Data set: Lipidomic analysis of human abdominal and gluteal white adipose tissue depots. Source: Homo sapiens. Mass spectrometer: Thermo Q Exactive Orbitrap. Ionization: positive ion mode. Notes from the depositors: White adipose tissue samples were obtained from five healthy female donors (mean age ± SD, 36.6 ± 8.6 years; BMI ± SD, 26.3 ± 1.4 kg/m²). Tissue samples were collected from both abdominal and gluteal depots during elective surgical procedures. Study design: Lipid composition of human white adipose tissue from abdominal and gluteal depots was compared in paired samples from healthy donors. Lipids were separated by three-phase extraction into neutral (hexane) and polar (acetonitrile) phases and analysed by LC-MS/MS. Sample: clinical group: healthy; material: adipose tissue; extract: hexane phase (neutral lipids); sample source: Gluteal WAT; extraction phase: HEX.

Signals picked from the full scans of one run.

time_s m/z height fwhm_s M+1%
472 540.427 4.3e5 27 34
472 433.366 3.5e5 11 -
472 456.442 1.9e5 11 -
472 411.384 1.8e5 11 -
472 428.411 1.3e5 11 -
472 352.358 1.2e5 32 -
472 426.843 8.1e4 276 -
472 687.387 6.4e4 13 -
472 294.879 5.5e4 27 -
472 894.808 5.0e4 11 -
472 557.916 4.9e4 13 -
474 409.272 6.5e4 120 -
474 580.417 6.2e4 40 -
474 378.901 5.3e4 19 -
474 792.673 5.3e4 13 -
477 490.403 8.6e4 11 -
477 261.112 7.5e4 245 -
477 666.453 5.6e4 13 -
480 328.257 9.7e4 24 -
480 572.489 7.9e4 35 -
480 499.080 6.5e4 58 -
480 494.830 6.4e4 40 -
480 270.215 6.0e4 43 -
480 712.609 5.2e4 27 -
480 651.337 5.1e4 59 -
482 355.285 7.2e5 24 23
482 850.253 5.2e5 11 82
482 694.461 5.1e5 11 -
482 530.443 3.3e5 27 34
482 911.660 7.9e4 13 -
482 579.929 6.0e4 24 -
485 419.353 4.2e5 11 -
485 546.489 1.7e5 32 34
485 558.474 1.2e5 24 -
485 686.183 8.6e4 11 -
485 764.641 7.4e4 290 -
485 497.425 5.8e4 16 -
485 446.889 5.8e4 13 -
485 645.468 5.8e4 37 -
485 255.196 5.7e4 24 -
485 663.455 5.5e4 19 -
488 371.102 8.9e4 24 -
488 747.536 7.4e4 125 -
488 888.766 5.2e4 19 -
488 453.399 4.5e4 27 -
490 497.361 2.9e5 35 34
490 467.318 2.8e5 13 -
490 513.336 7.8e4 27 -
490 476.382 6.6e4 24 -
493 739.629 6.8e4 69 -
493 527.369 6.4e4 29 -
496 447.384 4.0e5 13 -
496 429.261 6.5e4 162 -
496 439.873 5.3e4 11 -
496 536.390 5.3e4 29 -
496 363.311 5.1e4 24 -
498 475.379 2.2e5 35 -
498 492.885 9.5e4 437 -
498 291.195 5.7e4 21 -
501 576.467 3.7e5 21 37
501 569.365 2.4e5 21 38
501 660.487 6.7e4 56 -
504 450.348 8.3e5 11 29
504 428.366 5.2e5 13 -
504 569.386 3.7e5 19 29
504 427.358 2.9e5 16 -
504 564.431 2.8e5 19 31
504 466.322 1.7e5 11 -
504 585.360 9.2e4 13 -
504 592.461 6.9e4 11 -
504 261.093 6.4e4 96 -
504 479.263 5.8e4 93 -
504 482.857 5.3e4 29 -
506 933.777 9.2e5 11 62
506 978.835 2.3e5 11 -
506 971.733 1.7e5 11 -
506 1192.806 1.4e5 16 -
506 256.963 4.5e4 32 -
506 378.901 4.5e4 40 -
509 372.137 1.2e5 447 -
509 374.064 6.8e4 104 -
509 645.468 6.3e4 21 -
509 547.493 5.8e4 13 -
509 748.037 5.4e4 29 -
512 948.788 1.3e5 11 -
512 580.417 4.7e4 16 -
514 395.332 8.0e5 13 32
514 494.567 2.0e5 27 29
517 1199.776 3.4e5 8 -
517 894.808 5.7e4 77 -
517 836.772 5.7e4 67 -
517 627.540 5.4e4 67 -
520 317.116 7.8e4 107 -
520 560.873 5.6e4 64 -
520 504.390 5.2e4 54 -
522 255.196 5.7e4 48 -
522 792.673 5.6e4 16 -
522 267.233 4.6e4 27 -
525 409.311 4.3e5 11 -
525 511.378 8.0e4 19 -
